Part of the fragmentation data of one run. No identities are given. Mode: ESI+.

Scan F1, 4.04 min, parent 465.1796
VS, over 50%	387.1841, 433.1466
S, 20 to 50%	409.0719
W, up to 5%	331.1650, 433.7945, 447.2626

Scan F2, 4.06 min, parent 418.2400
VS, over 50%	401.1728
S, 20 to 50%	400.2055
M, 5 to 20%	99.0913, 111.1088, 123.1222, 157.0930, 169.1608, 341.2607, 355.0525, 383.1496

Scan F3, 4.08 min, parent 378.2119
VS, over 50%	97.0618, 99.0914, 157.1210, 360.2951, 361.1969
S, 20 to 50%	113.0278, 115.1174, 123.1397, 248.0478, 343.1705

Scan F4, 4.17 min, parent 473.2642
VS, over 50%	455.3074, 456.2780
S, 20 to 50%	385.2364, 454.6685
M, 5 to 20%	329.1618, 343.1805, 417.1837, 427.2375, 437.2301, 438.3432

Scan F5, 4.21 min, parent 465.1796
VS, over 50%	387.2256, 433.1795
S, 20 to 50%	409.1321
W, up to 5%	331.1702

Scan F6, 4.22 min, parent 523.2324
VS, over 50%	465.2646
S, 20 to 50%	393.2215, 505.3713
M, 5 to 20%	323.2391, 337.2021, 409.2679, 435.0803, 463.4153, 504.4564, 506.3158

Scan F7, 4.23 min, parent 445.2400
VS, over 50%	427.2762, 428.2855
S, 20 to 50%	399.3022, 409.3051, 429.2017, 436.7954
M, 5 to 20%	313.1859, 385.1826, 387.2643, 426.4233

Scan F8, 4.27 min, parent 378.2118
VS, over 50%	97.0523, 99.0535, 113.0790, 115.0371, 248.0832, 360.2630, 361.2747
S, 20 to 50%	111.0984, 141.1120, 157.0921

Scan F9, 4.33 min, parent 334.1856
VS, over 50%	316.2769, 317.1396, 334.1884
S, 20 to 50%	97.1209, 101.0655, 113.0045, 171.1307
M, 5 to 20%	99.0138, 115.1150, 149.0402

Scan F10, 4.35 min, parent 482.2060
VS, over 50%	465.2388
S, 20 to 50%	464.4830
M, 5 to 20%	422.2867, 447.3415, 463.3538
W, up to 5%	122.9739, 351.2823, 367.1544, 421.3115, 424.2137

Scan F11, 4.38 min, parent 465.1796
VS, over 50%	387.2031, 433.1461
S, 20 to 50%	409.1203
W, up to 5%	331.1351

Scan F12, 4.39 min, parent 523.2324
VS, over 50%	465.1846
M, 5 to 20%	335.2620, 463.1826, 505.5294
W, up to 5%	321.0964, 337.2173, 349.2020, 393.2596, 504.7532, 506.4687

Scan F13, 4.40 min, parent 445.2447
VS, over 50%	427.3079, 428.2761
S, 20 to 50%	409.3389, 429.1309, 436.8257
M, 5 to 20%	255.2080, 313.1927, 385.1926, 399.3189, 410.2726

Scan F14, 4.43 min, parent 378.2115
VS, over 50%	99.1048, 111.1086, 113.1161, 115.1214, 322.1246, 360.3058, 361.2653
S, 20 to 50%	101.1032, 141.1064, 157.0618

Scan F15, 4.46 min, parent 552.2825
VS, over 50%	465.1778
M, 5 to 20%	422.2850, 492.4797, 494.4134, 533.4578, 534.3719, 535.2981, 543.9744
W, up to 5%	491.3844, 517.4543

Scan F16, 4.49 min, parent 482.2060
VS, over 50%	465.2323

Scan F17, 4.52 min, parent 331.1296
VS, over 50%	175.0079, 275.0542
S, 20 to 50%	231.0732
M, 5 to 20%	83.0656, 181.0170, 227.0591, 313.1824
W, up to 5%	101.1293

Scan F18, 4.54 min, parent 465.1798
VS, over 50%	387.1972, 433.1697
S, 20 to 50%	409.0897
W, up to 5%	331.1742

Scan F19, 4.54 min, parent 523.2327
VS, over 50%	465.2100
M, 5 to 20%	463.2936, 505.4600
W, up to 5%	393.3319, 504.4637, 506.2740, 517.5800

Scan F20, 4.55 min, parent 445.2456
VS, over 50%	427.4199, 428.2590
S, 20 to 50%	385.1732, 429.1385, 436.7362
M, 5 to 20%	313.2543, 371.3055, 389.3343, 399.3334, 409.3716

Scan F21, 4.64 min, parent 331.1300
VS, over 50%	175.0445, 275.0638
S, 20 to 50%	231.0670
M, 5 to 20%	83.0706, 181.0349, 227.1664, 313.2374
W, up to 5%	101.0609

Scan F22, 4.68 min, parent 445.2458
VS, over 50%	427.2801, 428.2719
S, 20 to 50%	409.2593, 426.3252, 429.0989
M, 5 to 20%	347.1035, 385.3415, 389.1788, 410.2240, 434.0819

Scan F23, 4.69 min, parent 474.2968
VS, over 50%	457.2304
S, 20 to 50%	387.2137, 439.3697, 474.2968
M, 5 to 20%	122.9934, 169.1018, 255.1693, 429.3480, 455.3344, 456.3358

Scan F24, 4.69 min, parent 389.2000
VS, over 50%	333.1360
S, 20 to 50%	332.1341, 389.1980
W, up to 5%	331.1292

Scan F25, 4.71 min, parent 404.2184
VS, over 50%	387.2415
S, 20 to 50%	386.3968
M, 5 to 20%	97.1253, 99.0722, 123.1422, 157.1379, 341.2764, 369.2009, 385.2991
W, up to 5%	327.3039

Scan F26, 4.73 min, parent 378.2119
VS, over 50%	97.0460, 99.0593, 115.1349, 141.1761, 360.2789, 361.2299
S, 20 to 50%	113.0279, 123.1487, 157.1439, 248.1081

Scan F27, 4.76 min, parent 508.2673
VS, over 50%	122.0632
S, 20 to 50%	489.3261, 490.3315, 491.3016
M, 5 to 20%	123.1073, 157.1458, 378.2985, 448.2594, 450.2883, 473.3340

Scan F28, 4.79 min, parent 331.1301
VS, over 50%	174.9956, 275.0546
S, 20 to 50%	231.0785
M, 5 to 20%	83.0375, 101.0307, 181.0359, 227.1081, 313.1548
W, up to 5%	252.9047, 314.1242

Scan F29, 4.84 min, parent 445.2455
VS, over 50%	427.2409, 428.2380
S, 20 to 50%	429.0966, 436.9052
M, 5 to 20%	341.2267, 385.2422, 387.3015, 399.2381, 401.2601, 409.4999

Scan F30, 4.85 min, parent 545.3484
VS, over 50%	527.3425
S, 20 to 50%	415.2738, 485.2468, 487.3865, 510.2974, 528.3421
M, 5 to 20%	269.1830, 468.3667, 469.3989, 478.3776

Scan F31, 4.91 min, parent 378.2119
VS, over 50%	97.0724, 115.1153, 248.1897, 360.3207, 361.2574
S, 20 to 50%	99.1275, 111.1401, 123.0688, 141.1423, 157.1288

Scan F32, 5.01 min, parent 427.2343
VS, over 50%	315.2599, 409.2753
S, 20 to 50%	185.1158, 295.1121, 297.1975, 339.2036, 367.2393, 381.3922, 410.3311
M, 5 to 20%	369.1730

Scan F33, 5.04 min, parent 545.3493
VS, over 50%	527.3158, 528.3239
S, 20 to 50%	415.1820, 457.2903, 478.3762, 485.3472, 487.2441, 488.1451, 509.3768, 510.3759

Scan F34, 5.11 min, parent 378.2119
VS, over 50%	101.0956, 115.1241, 123.0771, 157.0875, 248.2507, 360.2751, 361.1297
S, 20 to 50%	111.0466, 113.0591, 141.1575

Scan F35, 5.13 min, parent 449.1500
VS, over 50%	393.0859, 449.1473
S, 20 to 50%	260.9922, 337.0233
W, up to 5%	147.1169

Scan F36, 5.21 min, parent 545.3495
VS, over 50%	545.3470
S, 20 to 50%	485.3472, 527.4520, 528.4062
M, 5 to 20%	355.1248, 415.1932, 431.1235, 478.3950, 489.1965, 510.2930

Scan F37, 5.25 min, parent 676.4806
VS, over 50%	618.4609
M, 5 to 20%	617.5911
W, up to 5%	641.3960, 658.5763, 659.4360

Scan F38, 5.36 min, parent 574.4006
VS, over 50%	507.4326, 539.3527, 557.3109
S, 20 to 50%	556.3389
M, 5 to 20%	444.3073, 497.3781, 508.1429, 514.3167, 555.4259, 565.1093

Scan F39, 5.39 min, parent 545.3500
VS, over 50%	478.4821, 527.3541, 536.2910
S, 20 to 50%	528.4203, 537.0834
M, 5 to 20%	322.0352, 441.4883, 457.2693, 487.2605, 489.1829

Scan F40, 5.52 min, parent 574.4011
VS, over 50%	557.3915, 565.4354
S, 20 to 50%	539.3602, 556.4512
M, 5 to 20%	401.2865, 444.3965, 497.3548, 521.4210, 527.1768, 555.4950

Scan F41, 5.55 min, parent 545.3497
VS, over 50%	272.2636, 527.5168
S, 20 to 50%	273.2977, 369.2575, 390.3735, 528.3898
M, 5 to 20%	223.0785, 311.2456, 415.2944, 487.4977

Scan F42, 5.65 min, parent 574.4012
VS, over 50%	539.4036, 557.3009
S, 20 to 50%	555.6041, 556.5073
M, 5 to 20%	401.3030, 444.3165, 479.2226, 497.1187, 514.1351, 538.6265

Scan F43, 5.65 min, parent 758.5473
VS, over 50%	272.2583
W, up to 5%	100.0754

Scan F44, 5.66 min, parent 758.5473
VS, over 50%	272.2474
M, 5 to 20%	758.5555

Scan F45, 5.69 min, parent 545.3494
VS, over 50%	272.2843, 273.2687
S, 20 to 50%	274.3410
M, 5 to 20%	454.2431, 527.5447, 528.4109
W, up to 5%	445.3782, 510.5495, 526.5571, 536.4379

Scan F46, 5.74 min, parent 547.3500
VS, over 50%	547.3557
S, 20 to 50%	133.0873
M, 5 to 20%	98.0470, 102.9922, 156.8100, 202.7762, 215.8302, 289.1018, 334.0765

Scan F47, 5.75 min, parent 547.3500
VS, over 50%	529.4077, 530.3683
S, 20 to 50%	417.2834, 487.4138, 538.3870
M, 5 to 20%	489.4229, 503.4132, 511.3465, 512.3787, 528.4625

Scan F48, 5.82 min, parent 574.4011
VS, over 50%	556.4951, 557.4315
S, 20 to 50%	524.7474, 539.3220
M, 5 to 20%	444.3170, 497.4529, 511.5363, 520.5357, 555.5808
W, up to 5%	401.2426

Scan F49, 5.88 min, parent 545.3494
VS, over 50%	527.3546, 528.3519
S, 20 to 50%	487.3879, 526.3144
M, 5 to 20%	245.1911, 295.2361, 297.2946, 359.3254, 481.9774, 509.4750

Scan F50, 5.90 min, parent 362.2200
VS, over 50%	345.1677
S, 20 to 50%	113.0641
M, 5 to 20%	97.1132, 99.0399, 101.0834, 111.0742, 115.0929, 123.0534, 157.0254, 327.2461

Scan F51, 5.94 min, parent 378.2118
VS, over 50%	97.1160, 99.0705, 360.3289, 361.2726
S, 20 to 50%	101.0798, 111.0856, 123.1275, 157.0552, 248.1176, 343.1490

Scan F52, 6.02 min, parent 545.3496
VS, over 50%	526.4330, 527.5342
S, 20 to 50%	528.5261
M, 5 to 20%	184.0453, 401.2965, 415.3672, 431.3782, 485.2466, 487.3239, 510.4305

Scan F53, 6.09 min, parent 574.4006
VS, over 50%	481.0577
S, 20 to 50%	539.2681, 556.4501, 557.3311, 574.4062
M, 5 to 20%	472.2342, 481.8436, 487.4501, 555.5015, 565.5342

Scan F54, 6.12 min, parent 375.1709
VS, over 50%	319.1093, 375.1717
S, 20 to 50%	263.0467

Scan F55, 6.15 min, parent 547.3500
VS, over 50%	529.3831, 530.2466
S, 20 to 50%	417.3779, 487.1646, 488.4560, 528.6365
M, 5 to 20%	459.3671, 501.4441, 511.4328, 538.2816

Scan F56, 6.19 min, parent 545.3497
VS, over 50%	527.3148
S, 20 to 50%	528.3875
M, 5 to 20%	185.2038, 237.2077, 285.1874, 409.3594, 441.3734, 477.7227, 502.3735, 526.3456

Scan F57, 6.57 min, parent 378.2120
VS, over 50%	99.0374, 360.2995
S, 20 to 50%	97.1239, 101.1068, 113.1315, 115.0742, 157.1714, 247.9553, 359.4114, 361.2404

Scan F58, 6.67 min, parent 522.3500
VS, over 50%	184.0732
S, 20 to 50%	185.0769, 186.0776
W, up to 5%	504.3344

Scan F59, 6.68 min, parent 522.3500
VS, over 50%	184.0888, 504.3687
S, 20 to 50%	185.0664, 186.0536, 503.4412
W, up to 5%	502.3443

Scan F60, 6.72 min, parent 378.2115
VS, over 50%	360.3086, 361.2972
S, 20 to 50%	111.0639, 113.0915, 115.0667, 123.1510, 141.1621, 157.1209, 248.2084, 359.4385

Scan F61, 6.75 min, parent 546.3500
VS, over 50%	184.0732
S, 20 to 50%	104.1068, 185.0769
M, 5 to 20%	105.1100, 186.0776, 527.3324, 528.3350, 546.3447

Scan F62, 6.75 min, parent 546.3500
VS, over 50%	527.4060
S, 20 to 50%	184.0891, 528.3646
M, 5 to 20%	185.0515, 529.3785

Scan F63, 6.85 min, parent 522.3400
VS, over 50%	184.0732
S, 20 to 50%	104.1067, 185.0769, 186.0776, 522.3450
M, 5 to 20%	105.1099, 504.3353

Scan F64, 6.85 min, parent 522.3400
VS, over 50%	504.3296
S, 20 to 50%	184.0421, 503.3632
M, 5 to 20%	185.0698, 186.0749
W, up to 5%	502.3408, 504.9358

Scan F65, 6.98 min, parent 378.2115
VS, over 50%	360.3239, 361.2111
S, 20 to 50%	101.0690, 113.1016, 115.0928, 157.1476, 248.1617
M, 5 to 20%	111.0701, 141.0579, 318.2811

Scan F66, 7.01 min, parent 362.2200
VS, over 50%	345.1506
S, 20 to 50%	99.0428, 344.2072
M, 5 to 20%	101.1294, 111.0736, 113.0777, 115.1499, 123.1242, 157.1089, 302.2516

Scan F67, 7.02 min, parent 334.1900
VS, over 50%	316.2099, 317.1514
S, 20 to 50%	97.0540, 113.0946, 115.1153, 169.1068, 171.1242
M, 5 to 20%	99.0928, 123.0777, 274.3004

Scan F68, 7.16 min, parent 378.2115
VS, over 50%	360.3007, 361.2817
S, 20 to 50%	97.0773, 99.0448, 101.1363, 113.0567, 115.1358, 141.1851, 157.0204, 248.2258

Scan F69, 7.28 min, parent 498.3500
VS, over 50%	184.0732
S, 20 to 50%	185.0768, 186.0775
W, up to 5%	104.1069

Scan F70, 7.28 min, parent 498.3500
VS, over 50%	184.0447, 479.3347, 480.3667
S, 20 to 50%	185.0473, 186.0550
M, 5 to 20%	478.4081

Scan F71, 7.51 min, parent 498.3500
VS, over 50%	184.0734
S, 20 to 50%	104.1069, 185.0771, 498.3460
M, 5 to 20%	105.1101, 186.0778, 479.3328, 480.3353

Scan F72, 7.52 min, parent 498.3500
VS, over 50%	479.4526
S, 20 to 50%	184.1989, 480.2625
M, 5 to 20%	185.1051

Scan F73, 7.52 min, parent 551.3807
VS, over 50%	146.9819, 346.3335, 492.3077
M, 5 to 20%	368.3152, 551.3826

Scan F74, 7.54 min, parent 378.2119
VS, over 50%	99.0831, 360.3146, 361.1450
S, 20 to 50%	97.0236, 111.1305, 113.0183, 115.1080, 157.1301, 248.2099, 318.3064

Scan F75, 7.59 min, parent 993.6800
VS, over 50%	104.1068, 184.0734, 497.3434
S, 20 to 50%	496.3403, 498.3458
M, 5 to 20%	105.1101, 185.0770, 478.3297, 479.3325, 480.3354

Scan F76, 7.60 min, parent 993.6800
VS, over 50%	496.4217, 497.3693, 498.3353
S, 20 to 50%	599.4800, 600.4512, 601.4460
M, 5 to 20%	478.3283, 479.3480, 480.3404, 511.3804

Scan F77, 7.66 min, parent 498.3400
VS, over 50%	184.0733
S, 20 to 50%	104.1068, 185.0769, 186.0777, 498.3457
M, 5 to 20%	105.1100, 480.3352
W, up to 5%	479.3318

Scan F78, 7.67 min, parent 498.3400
VS, over 50%	479.4143, 480.3717
S, 20 to 50%	184.0774
M, 5 to 20%	104.1033, 185.0655, 186.0567, 478.5794
W, up to 5%	105.0893

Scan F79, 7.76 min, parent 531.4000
VS, over 50%	184.0733
S, 20 to 50%	104.1068, 185.0770, 186.0777, 531.4045
M, 5 to 20%	105.1100, 512.3922, 513.3950

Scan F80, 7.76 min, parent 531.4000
VS, over 50%	512.5047, 513.4440
S, 20 to 50%	184.0847
M, 5 to 20%	185.0708

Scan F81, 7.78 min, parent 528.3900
VS, over 50%	184.0733, 528.3930
S, 20 to 50%	104.1068
M, 5 to 20%	510.3825

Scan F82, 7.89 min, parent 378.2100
VS, over 50%	99.0672, 360.3132, 361.2610
S, 20 to 50%	97.0836, 111.1508, 123.0673, 157.1740, 195.1591, 248.1793, 318.2079

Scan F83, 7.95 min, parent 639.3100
VS, over 50%	583.2491
S, 20 to 50%	527.1863, 582.2462
M, 5 to 20%	394.0893, 395.0917, 526.1835, 639.3114
W, up to 5%	338.0269, 393.0863

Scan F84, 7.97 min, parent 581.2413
VS, over 50%	525.3744
S, 20 to 50%	526.0848

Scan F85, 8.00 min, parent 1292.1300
VS, over 50%	974.5960
M, 5 to 20%	1274.2985, 1276.1421
W, up to 5%	973.6302, 990.0029, 1170.9084

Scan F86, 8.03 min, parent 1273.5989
VS, over 50%	581.2419
S, 20 to 50%	525.1803, 637.3044
M, 5 to 20%	337.0231, 393.0872
W, up to 5%	476.1087, 526.1556, 1065.1935, 1090.4227, 1175.5308

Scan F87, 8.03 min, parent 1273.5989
VS, over 50%	637.3726
S, 20 to 50%	581.3026
M, 5 to 20%	525.2251

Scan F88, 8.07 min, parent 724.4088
VS, over 50%	706.6046
S, 20 to 50%	464.1548, 578.3871, 623.4354, 637.4227, 664.5299, 665.5275, 675.5148, 690.5599, 707.6784

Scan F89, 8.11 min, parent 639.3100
VS, over 50%	583.2488
S, 20 to 50%	527.1859, 582.2458
M, 5 to 20%	394.0892, 395.0917, 526.1838, 639.3104
W, up to 5%	393.0862

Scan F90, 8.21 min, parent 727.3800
VS, over 50%	669.3308
S, 20 to 50%	613.2684, 727.3842
M, 5 to 20%	369.1822

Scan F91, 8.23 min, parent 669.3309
VS, over 50%	369.1826, 557.2070, 613.2698
S, 20 to 50%	181.0262, 313.1202, 669.3318
M, 5 to 20%	245.0939, 283.1097
W, up to 5%	189.0314, 501.1441

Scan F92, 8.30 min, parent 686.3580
VS, over 50%	669.4130
M, 5 to 20%	504.3852, 627.3775, 651.3257, 668.5312
W, up to 5%	571.5681, 598.3615, 623.4872, 628.4099, 667.8132

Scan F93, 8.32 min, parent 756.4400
VS, over 50%	669.3658
S, 20 to 50%	747.2943
M, 5 to 20%	738.4584, 739.4244
W, up to 5%	636.1044, 696.4127, 697.4437, 721.4932, 737.5599, 748.1247

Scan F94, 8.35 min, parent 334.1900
VS, over 50%	316.2944, 317.1849
S, 20 to 50%	97.1343, 99.1258, 101.0484, 113.1348, 115.1301, 169.1116, 171.1337, 274.2644

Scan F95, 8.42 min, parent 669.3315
VS, over 50%	369.1819, 557.2059, 613.2684
S, 20 to 50%	313.1197, 669.3276
M, 5 to 20%	123.0415, 181.0258, 245.0933, 283.1092
W, up to 5%	339.1720

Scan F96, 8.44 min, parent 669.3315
VS, over 50%	613.3309
M, 5 to 20%	369.2056, 539.3171, 557.2411, 651.5016
W, up to 5%	581.3350, 609.4988, 611.4730, 652.5925

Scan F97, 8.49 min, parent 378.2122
VS, over 50%	319.3268, 360.1987, 361.1669
S, 20 to 50%	97.0539, 99.0950, 101.0322, 113.0497, 115.1119, 157.1245, 248.1647

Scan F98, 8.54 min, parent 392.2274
VS, over 50%	374.3295, 375.2081
S, 20 to 50%	113.0965, 149.0337, 157.0887, 357.2875, 373.3667
M, 5 to 20%	99.0522, 280.1617, 336.3882

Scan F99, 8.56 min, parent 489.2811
VS, over 50%	471.3653
S, 20 to 50%	472.3524, 480.8437
M, 5 to 20%	359.1808, 401.2444, 429.3736, 433.3804, 453.2939, 454.3358, 470.4912

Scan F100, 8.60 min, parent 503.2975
VS, over 50%	485.4043
S, 20 to 50%	467.4014, 486.4018
M, 5 to 20%	371.2793, 373.2688, 377.2988, 443.3004, 445.2115, 457.4157, 484.4077

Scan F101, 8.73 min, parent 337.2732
VS, over 50%	263.2529, 319.2433
S, 20 to 50%	245.2292
M, 5 to 20%	109.1081, 123.0671, 163.1846, 249.1151, 277.1435, 279.1825, 301.2559

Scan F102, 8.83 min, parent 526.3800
VS, over 50%	184.0733
S, 20 to 50%	185.0770, 186.0777
M, 5 to 20%	508.3677, 526.3803
W, up to 5%	104.1069

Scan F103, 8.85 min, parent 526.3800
VS, over 50%	184.0748, 508.4176
S, 20 to 50%	185.0801, 507.4607
M, 5 to 20%	186.0636, 509.3777
W, up to 5%	506.4170

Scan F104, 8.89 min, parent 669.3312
VS, over 50%	369.1823, 557.2066, 613.2693
S, 20 to 50%	313.1199, 669.3312
M, 5 to 20%	181.0261, 245.0937, 283.1095
W, up to 5%	227.0470, 501.1438

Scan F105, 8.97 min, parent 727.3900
VS, over 50%	597.4309, 667.3447, 669.4283, 709.5447
S, 20 to 50%	425.4015, 439.2799, 483.3607, 523.2642, 639.3065, 710.5205

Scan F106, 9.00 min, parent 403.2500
VS, over 50%	283.2628
S, 20 to 50%	284.2663

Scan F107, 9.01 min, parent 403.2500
VS, over 50%	283.3043
S, 20 to 50%	284.3169, 329.2271, 385.3236
M, 5 to 20%	386.3566
W, up to 5%	291.2850, 343.1767, 367.3258, 384.4529

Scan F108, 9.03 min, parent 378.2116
VS, over 50%	99.0310, 113.0330, 115.0522, 157.0670, 360.2486, 361.3060
S, 20 to 50%	97.0333, 101.0851, 111.1266, 248.0918

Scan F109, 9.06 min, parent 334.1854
VS, over 50%	316.1998, 317.1649
S, 20 to 50%	97.1117, 101.0701, 115.1019, 169.0881, 171.1115, 215.2021
M, 5 to 20%	157.1098, 167.0849

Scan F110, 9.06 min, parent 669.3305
VS, over 50%	369.1820, 557.2062, 613.2686
S, 20 to 50%	313.1201, 669.3281
M, 5 to 20%	123.0413, 181.0259, 195.0417, 245.0937, 283.1097

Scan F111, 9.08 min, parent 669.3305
VS, over 50%	613.2986
M, 5 to 20%	369.1489, 539.3471, 557.2020, 651.4902
W, up to 5%	581.3528, 609.4467, 611.2960

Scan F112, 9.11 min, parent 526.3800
VS, over 50%	184.0733
S, 20 to 50%	104.1068, 185.0769, 526.3769
M, 5 to 20%	105.1100, 186.0777, 507.3640, 508.3668

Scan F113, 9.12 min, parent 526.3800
VS, over 50%	507.4721
S, 20 to 50%	184.2109, 508.2412
M, 5 to 20%	185.1216

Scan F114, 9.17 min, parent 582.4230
VS, over 50%	283.2630
S, 20 to 50%	526.2614
M, 5 to 20%	104.1071, 137.9675, 184.0761, 255.8992, 283.9918, 284.0145, 298.0099, 387.9850

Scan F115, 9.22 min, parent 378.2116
VS, over 50%	99.1007, 360.3327, 361.3430
S, 20 to 50%	97.0695, 113.0806, 115.1188, 123.1458, 141.1736, 157.0790, 248.1648

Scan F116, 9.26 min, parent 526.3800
VS, over 50%	184.0732
S, 20 to 50%	104.1068, 185.0769, 186.0776, 526.3768
M, 5 to 20%	105.1099, 508.3662

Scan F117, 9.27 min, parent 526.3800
VS, over 50%	507.4004, 508.3889
S, 20 to 50%	184.0811
M, 5 to 20%	185.0580, 186.0626
W, up to 5%	506.4574

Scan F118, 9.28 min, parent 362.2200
VS, over 50%	345.1679
S, 20 to 50%	344.2530
M, 5 to 20%	97.0345, 99.0950, 101.1160, 111.0928, 113.0593, 123.0693, 157.0738, 327.2007

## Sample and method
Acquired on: LTQ Velos ETD
Study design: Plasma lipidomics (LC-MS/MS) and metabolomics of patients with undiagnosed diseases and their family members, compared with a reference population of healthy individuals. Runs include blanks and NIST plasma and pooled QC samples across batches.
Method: LC-MS/MS lipidomics, positive mode
Run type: pooled QC
Data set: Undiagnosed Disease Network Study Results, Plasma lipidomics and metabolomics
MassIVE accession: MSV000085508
